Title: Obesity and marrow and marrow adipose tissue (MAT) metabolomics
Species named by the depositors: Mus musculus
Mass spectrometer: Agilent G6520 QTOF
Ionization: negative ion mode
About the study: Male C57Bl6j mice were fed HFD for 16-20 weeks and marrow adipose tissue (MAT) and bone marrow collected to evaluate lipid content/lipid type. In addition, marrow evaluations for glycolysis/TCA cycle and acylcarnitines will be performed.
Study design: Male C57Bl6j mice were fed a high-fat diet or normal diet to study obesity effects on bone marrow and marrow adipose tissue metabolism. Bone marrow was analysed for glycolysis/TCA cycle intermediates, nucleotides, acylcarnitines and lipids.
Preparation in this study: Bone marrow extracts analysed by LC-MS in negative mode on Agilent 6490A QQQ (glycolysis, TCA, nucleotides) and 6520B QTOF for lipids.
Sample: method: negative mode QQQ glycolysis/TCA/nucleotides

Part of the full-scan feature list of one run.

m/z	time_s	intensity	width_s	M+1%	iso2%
313.904	1183	5.5e2	11	-	-
485.272	1183	4.2e2	10	-	-
119.033	1184	4.9e2	18	-	-
515.280	1185	8.1e2	9	-	-
446.239	1185	8.0e2	8	-	-
256.235	1185	7.1e2	28	-	-
412.823	1185	5.9e2	5	-	-
637.342	1185	5.7e2	67	-	-
337.898	1186	8.5e2	15	-	-
442.865	1186	8.0e2	19	-	-
194.904	1186	7.9e2	7	-	-
490.282	1186	7.1e2	88	-	-
477.263	1186	5.3e2	7	-	-
403.000	1187	4.5e2	20	-	-
249.111	1188	6.9e2	6	-	-
491.266	1188	6.0e2	8	-	-
338.897	1188	5.2e2	9	-	-
413.826	1188	3.1e2	10	-	-
418.228	1189	5.5e2	18	-	-
330.916	1189	5.4e2	9	-	-
472.255	1189	4.8e2	9	-	-
372.871	1190	5.9e2	19	-	-
332.139	1190	3.8e2	10	-	-
458.224	1190	3.4e2	6	-	-
419.218	1191	4.8e2	10	-	-
253.218	1191	3.2e2	5	-	-
348.873	1192	8.3e2	13	-	-
198.955	1192	8.2e2	43	-	-
248.045	1192	4.1e2	10	-	-
259.924	1192	3.7e2	12	-	-
460.236	1193	3.4e2	25	-	-
475.838	1193	3.1e2	8	-	-
367.887	1194	5.7e2	35	-	-
485.265	1194	4.8e2	6	-	-
456.833	1194	4.3e2	40	-	-
697.350	1194	3.5e2	16	-	-
136.937	1195	5.2e2	21	-	-
368.888	1195	3.7e2	26	-	-
605.349	1195	3.4e2	7	-	-
527.278	1196	4.4e2	8	-	-
253.017	1196	4.2e2	14	-	-
440.877	1197	5.1e2	9	-	-
136.934	1197	4.7e2	11	-	-
490.805	1197	4.4e2	39	-	-
294.889	1198	8.6e2	53	-	-
529.290	1198	8.2e2	36	-	-
341.032	1198	4.8e2	5	-	-
579.328	1198	4.5e2	18	-	-
532.313	1198	4.2e2	25	-	-
395.872	1199	6.0e2	21	-	-
420.224	1199	5.4e2	25	-	-
260.919	1199	4.8e2	15	-	-
214.912	1199	4.5e2	17	-	-
673.342	1199	4.5e2	15	-	-
430.840	1199	4.5e2	6	-	-
516.289	1199	4.0e2	20	-	-
270.898	1200	6.8e2	29	-	-
472.245	1200	5.6e2	14	-	-
402.997	1200	5.4e2	7	-	-
314.908	1201	8.7e2	30	-	-
284.268	1201	8.1e2	43	-	-
398.864	1201	5.6e2	45	-	-
504.289	1202	7.7e2	7	-	-
348.879	1202	6.7e2	21	-	-
418.236	1202	4.1e2	11	-	-
330.923	1203	6.4e2	17	-	-
191.022	1204	4.3e2	6	-	-
434.295	1205	4.6e2	25	-	-
257.928	1206	7.4e2	67	-	-
372.867	1206	6.5e2	16	-	-
430.834	1206	4.3e2	9	-	-
211.931	1207	4.4e2	30	-	-
591.326	1207	3.0e2	8	-	-
362.053	1208	4.3e2	7	-	-
435.282	1208	2.9e2	7	-	-
473.270	1209	7.2e2	23	-	-
477.265	1209	6.2e2	45	-	-
237.008	1210	7.6e2	5	-	-
338.893	1210	7.4e2	22	-	-
635.356	1210	7.2e2	103	-	-
517.282	1210	5.8e2	24	-	-
440.873	1210	4.1e2	11	-	-
673.341	1210	3.7e2	11	-	-
418.225	1211	6.0e2	18	-	-
486.256	1211	5.9e2	33	-	-
517.287	1211	5.8e2	8	-	-
531.306	1211	5.3e2	30	-	-
176.044	1211	4.6e2	7	-	-
276.933	1211	4.0e2	13	-	-
408.279	1211	3.8e2	8	-	-
475.278	1211	3.8e2	5	-	-
353.860	1211	3.6e2	8	-	-
290.906	1212	8.7e2	61	-	-
470.254	1212	8.6e2	33	-	-
327.018	1212	8.3e2	30	-	-
309.101	1212	7.3e2	16	-	-
446.235	1213	6.6e2	32	-	-
155.945	1213	4.6e2	6	-	-
332.917	1213	4.1e2	23	-	-
464.273	1214	5.4e2	13	-	-
472.250	1214	4.9e2	22	-	-
279.229	1214	4.8e2	21	-	-
579.323	1214	4.3e2	12	-	-
419.213	1215	7.2e2	16	-	-
253.021	1215	5.5e2	17	-	-
134.892	1216	7.7e2	7	-	-
348.872	1216	6.5e2	10	-	-
502.267	1216	6.0e2	14	-	-
430.838	1216	5.1e2	10	-	-
491.276	1216	4.3e2	9	-	-
362.048	1216	4.1e2	6	-	-
214.914	1216	3.5e2	10	-	-
516.283	1217	2.9e2	9	-	-
449.289	1218	4.8e2	22	-	-
642.001	1220	5.7e2	9	-	-
192.022	1220	3.5e2	7	-	-
314.904	1221	6.1e2	20	-	-
803.038	1221	3.8e2	7	-	-
390.251	1221	3.8e2	10	-	-
276.928	1221	3.3e2	11	-	-
249.115	1222	6.4e2	11	-	-
274.055	1222	3.8e2	9	-	-
346.873	1224	6.7e2	8	-	-
380.906	1224	3.3e2	4	-	-
822.013	1224	2.9e2	4	-	-
440.877	1225	4.2e2	17	-	-
168.989	1225	4.0e2	11	-	-
505.280	1226	8.0e2	32	-	-
513.291	1226	6.6e2	11	-	-
517.278	1226	6.1e2	26	-	-
464.265	1226	4.2e2	26	-	-
297.001	1226	4.0e2	5	-	-
380.988	1226	3.8e2	8	-	-
293.997	1227	8.4e2	11	-	-
398.863	1227	5.6e2	27	-	-
179.028	1227	4.9e2	10	-	-
279.234	1227	4.8e2	36	-	-
176.045	1227	4.2e2	23	-	-
697.344	1227	3.8e2	20	-	-
147.030	1228	7.2e2	13	-	-
377.995	1228	7.1e2	11	-	-
417.098	1228	6.7e2	12	-	-
196.036	1228	6.5e2	12	-	-
470.259	1228	5.8e2	10	-	-
499.279	1228	4.9e2	31	-	-
532.315	1228	4.3e2	11	-	-
130.993	1228	4.1e2	9	-	-
447.271	1228	3.5e2	17	-	-
256.237	1229	7.1e2	37	-	-
460.234	1229	5.2e2	22	-	-
418.223	1229	5.1e2	8	-	-
506.296	1229	3.7e2	13	-	-
227.200	1229	2.7e2	6	-	-
293.993	1230	7.0e2	11	-	-
134.038	1230	5.8e2	9	-	-
671.336	1230	5.3e2	47	-	-
637.332	1230	4.1e2	6	-	-
501.270	1231	7.3e2	14	-	-
530.317	1231	7.1e2	17	-	-
486.253	1231	6.1e2	19	-	-
410.088	1231	3.6e2	9	-	-
516.295	1231	3.0e2	4	-	-
663.336	1232	4.1e2	12	-	-
456.973	1232	3.8e2	10	-	-
449.297	1233	4.4e2	10	-	-
276.933	1235	5.6e2	16	-	-
367.886	1235	5.0e2	7	-	-
474.255	1235	4.6e2	31	-	-
313.910	1235	4.4e2	17	-	-
257.926	1236	7.6e2	24	-	-
119.035	1236	4.9e2	19	-	-
332.920	1238	3.2e2	10	-	-
184.985	1240	7.0e2	11	-	-
345.090	1240	5.0e2	12	-	-
155.945	1241	5.6e2	8	-	-
515.283	1242	6.8e2	9	-	-
199.806	1242	6.6e2	42	-	-
260.921	1243	7.9e2	16	-	-
635.357	1243	5.8e2	17	-	-
485.270	1243	4.0e2	8	-	-
256.236	1244	7.8e2	18	-	-
490.804	1244	5.1e2	45	-	-
531.310	1244	4.1e2	12	-	-
164.838	1245	7.3e2	8	-	-
446.235	1245	4.8e2	18	-	-
546.313	1245	4.3e2	7	-	-
490.283	1247	7.3e2	29	-	-
372.866	1248	6.1e2	28	-	-
313.906	1248	4.9e2	15	-	-
327.016	1249	6.1e2	22	-	-
558.071	1249	4.1e2	8	-	-
502.262	1250	6.0e2	7	-	-
332.915	1250	4.8e2	24	-	-
348.872	1251	7.6e2	24	-	-
505.284	1251	7.0e2	11	-	-
515.290	1251	6.6e2	8	-	-
440.871	1251	5.5e2	20	-	-
398.865	1251	5.0e2	10	-	-
527.281	1251	3.2e2	22	-	-
290.906	1252	8.0e2	21	-	-
530.317	1252	7.5e2	8	-	-
430.835	1252	6.5e2	8	-	-
531.320	1252	5.3e2	11	-	-
176.045	1252	5.3e2	10	-	-
637.334	1252	5.0e2	18	-	-
485.264	1253	4.9e2	9	-	-
272.886	1253	4.4e2	7	-	-
534.810	1254	7.4e2	76	-	-
515.279	1254	7.3e2	8	-	-
635.363	1254	6.7e2	20	-	-
309.101	1254	6.0e2	21	-	-
456.831	1254	6.0e2	59	-	-
516.287	1254	4.7e2	11	-	-
233.062	1254	4.3e2	7	-	-
663.343	1254	3.8e2	8	-	-
673.348	1254	3.2e2	8	-	-
257.927	1255	8.2e2	26	-	-
449.291	1255	5.0e2	9	-	-
290.909	1256	7.8e2	12	-	-
445.237	1256	6.3e2	9	-	-
430.840	1256	5.4e2	6	-	-
249.114	1256	5.1e2	11	-	-
214.913	1256	4.6e2	13	-	-
471.259	1256	3.1e2	11	-	-
439.877	1256	3.0e2	17	-	-
59.014	1257	8.1e2	8	-	-
475.842	1257	5.6e2	36	-	-
442.869	1258	8.4e2	74	-	-
464.269	1258	7.2e2	38	-	-
499.279	1258	5.2e2	6	-	-
475.270	1258	4.0e2	8	-	-
529.288	1259	6.0e2	7	-	-
327.019	1259	5.7e2	8	-	-
276.935	1260	3.8e2	8	-	-
365.891	1261	8.0e2	23	-	-
447.271	1261	5.1e2	17	-	-
156.946	1261	4.6e2	14	-	-
532.315	1262	5.7e2	31	-	-
458.227	1262	3.2e2	10	-	-
472.250	1264	6.9e2	29	-	-
504.297	1265	8.5e2	10	-	-
430.836	1265	6.9e2	55	-	-
270.902	1265	5.7e2	16	-	-
214.917	1265	5.7e2	13	-	-
446.234	1265	5.3e2	7	-	-
434.301	1265	5.2e2	9	-	-
211.932	1265	4.2e2	9	-	-
605.347	1265	3.4e2	15	-	-
330.921	1266	8.5e2	49	-	-
259.923	1266	6.9e2	12	-	-
372.974	1266	6.3e2	11	-	-
445.239	1266	3.9e2	8	-	-
371.869	1267	8.0e2	42	-	-
529.294	1267	6.5e2	61	-	-
199.805	1267	6.1e2	19	-	-
134.894	1267	5.8e2	28	-	-
345.088	1267	5.7e2	22	-	-
517.286	1267	5.5e2	7	-	-
155.948	1267	5.2e2	22	-	-
419.216	1267	4.9e2	22	-	-
485.268	1267	4.4e2	8	-	-
260.920	1267	4.1e2	8	-	-
514.294	1267	3.3e2	20	-	-
727.362	1267	3.3e2	5	-	-
119.033	1268	6.4e2	23	-	-
402.998	1268	4.9e2	57	-	-
663.341	1268	4.7e2	40	-	-
546.317	1268	4.7e2	20	-	-
235.927	1268	4.6e2	31	-	-
290.907	1269	7.3e2	34	-	-
418.230	1269	6.6e2	47	-	-
249.112	1269	5.4e2	7	-	-
446.244	1269	4.5e2	7	-	-
697.351	1269	3.4e2	12	-	-
332.140	1269	3.0e2	8	-	-
635.357	1270	6.6e2	46	-	-
506.302	1270	4.9e2	10	-	-
350.864	1270	3.4e2	7	-	-
274.051	1271	5.8e2	39	-	-
475.845	1271	3.5e2	12	-	-
314.910	1272	8.6e2	12	-	-
368.883	1272	5.7e2	13	-	-
444.864	1272	5.0e2	7	-	-
460.236	1272	3.7e2	14	-	-
327.016	1273	7.9e2	18	-	-
515.286	1273	7.8e2	18	-	-
420.223	1273	3.6e2	7	-	-
440.877	1274	6.4e2	26	-	-
517.280	1274	5.8e2	22	-	-
261.060	1274	2.7e2	11	-	-
397.866	1275	7.6e2	96	-	-
249.976	1276	8.6e2	80	-	-
337.897	1276	7.3e2	7	-	-
348.877	1277	7.6e2	56	-	-
434.298	1277	5.8e2	18	-	-
456.833	1277	5.4e2	16	-	-
398.864	1278	6.8e2	49	-	-
176.046	1278	5.7e2	25	-	-
477.269	1278	5.2e2	21	-	-
671.332	1278	4.8e2	13	-	-
209.935	1279	8.6e2	89	-	-
257.929	1279	5.3e2	7	-	-
233.062	1279	5.1e2	29	-	-
226.941	1280	8.3e2	10	-	-
148.964	1280	7.8e2	6	-	-
257.926	1280	7.7e2	8	-	-
276.933	1280	4.1e2	25	-	-
475.844	1281	4.4e2	26	-	-
371.868	1282	6.8e2	17	-	-
372.868	1282	6.5e2	21	-	-
400.908	1282	5.8e2	5	-	-
116.072	1282	5.0e2	23	-	-
332.917	1282	4.7e2	10	-	-
270.903	1283	5.0e2	13	-	-
368.881	1284	4.3e2	8	-	-
235.922	1284	3.9e2	9	-	-
532.313	1284	3.7e2	5	-	-
194.906	1285	5.8e2	34	-	-
515.286	1286	8.2e2	42	-	-
408.285	1286	4.1e2	7	-	-
460.240	1286	3.1e2	6	-	-
530.325	1287	8.6e2	35	-	-
473.273	1287	7.1e2	14	-	-
485.267	1287	6.3e2	21	-	-
444.869	1287	3.7e2	8	-	-
390.249	1287	3.6e2	6	-	-
156.948	1287	3.3e2	6	-	-
546.314	1287	3.2e2	7	-	-
413.826	1287	2.9e2	6	-	-
531.300	1288	4.7e2	13	-	-
483.981	1291	7.2e2	8	-	-
272.886	1291	3.7e2	5	-	-
578.821	1291	3.1e2	9	-	-
529.293	1292	6.7e2	39	-	-
518.850	1292	2.7e2	15	-	-
534.811	1293	6.9e2	21	-	-
456.834	1293	5.7e2	18	-	-
661.374	1293	3.0e2	8	-	-
428.027	1294	7.4e2	12	-	-
260.921	1294	4.9e2	23	-	-
119.032	1294	4.5e2	8	-	-
173.078	1294	4.3e2	13	-	-
371.873	1295	6.6e2	11	-	-
309.102	1295	6.6e2	27	-	-
472.251	1295	4.9e2	19	-	-
504.296	1296	8.6e2	16	-	-
339.033	1296	5.6e2	18	-	-
476.845	1296	3.9e2	8	-	-
665.331	1296	3.1e2	9	-	-
256.238	1297	7.8e2	30	-	-
490.805	1297	6.0e2	84	-	-
332.916	1297	3.8e2	27	-	-
460.229	1297	3.2e2	5	-	-
371.869	1298	7.2e2	29	-	-
327.019	1298	6.7e2	26	-	-
345.090	1298	5.3e2	24	-	-
253.019	1298	5.0e2	24	-	-
354.853	1298	3.7e2	12	-	-
116.071	1299	5.5e2	13	-	-
397.868	1299	5.0e2	6	-	-
413.823	1299	2.8e2	17	-	-
516.298	1300	3.3e2	8	-	-
390.258	1300	3.3e2	11	-	-
358.157	1300	2.9e2	7	-	-
517.284	1301	5.4e2	23	-	-
368.885	1301	5.4e2	25	-	-
155.946	1301	5.3e2	20	-	-
502.275	1301	4.8e2	9	-	-
408.285	1301	3.3e2	6	-	-
281.247	1302	7.9e2	10	-	-
475.272	1302	3.7e2	6	-	-
313.908	1303	6.3e2	61	-	-
491.269	1303	4.6e2	11	-	-
402.995	1303	4.1e2	19	-	-
353.859	1303	3.5e2	16	-	-
536.810	1303	3.3e2	11	-	-
367.886	1304	4.9e2	17	-	-
535.810	1304	4.3e2	13	-	-
419.212	1304	3.8e2	6	-	-
743.056	1305	5.2e2	8	-	-
418.231	1306	7.0e2	24	-	-
486.256	1306	6.1e2	6	-	-
477.264	1306	5.7e2	59	-	-
156.944	1306	5.3e2	23	-	-
274.053	1307	4.9e2	13	-	-
119.036	1308	4.4e2	11	-	-
176.044	1308	4.3e2	12	-	-
460.233	1308	3.2e2	8	-	-
504.297	1309	8.7e2	13	-	-
343.993	1309	4.9e2	11	-	-
434.302	1309	4.2e2	9	-	-
473.270	1310	6.0e2	8	-	-
449.294	1310	5.1e2	16	-	-
673.333	1310	4.6e2	7	-	-
233.061	1310	4.4e2	7	-	-
671.336	1310	4.1e2	10	-	-
475.848	1310	4.0e2	8	-	-
260.919	1310	3.3e2	6	-	-
505.284	1311	6.7e2	50	-	-
464.270	1311	5.3e2	29	-	-
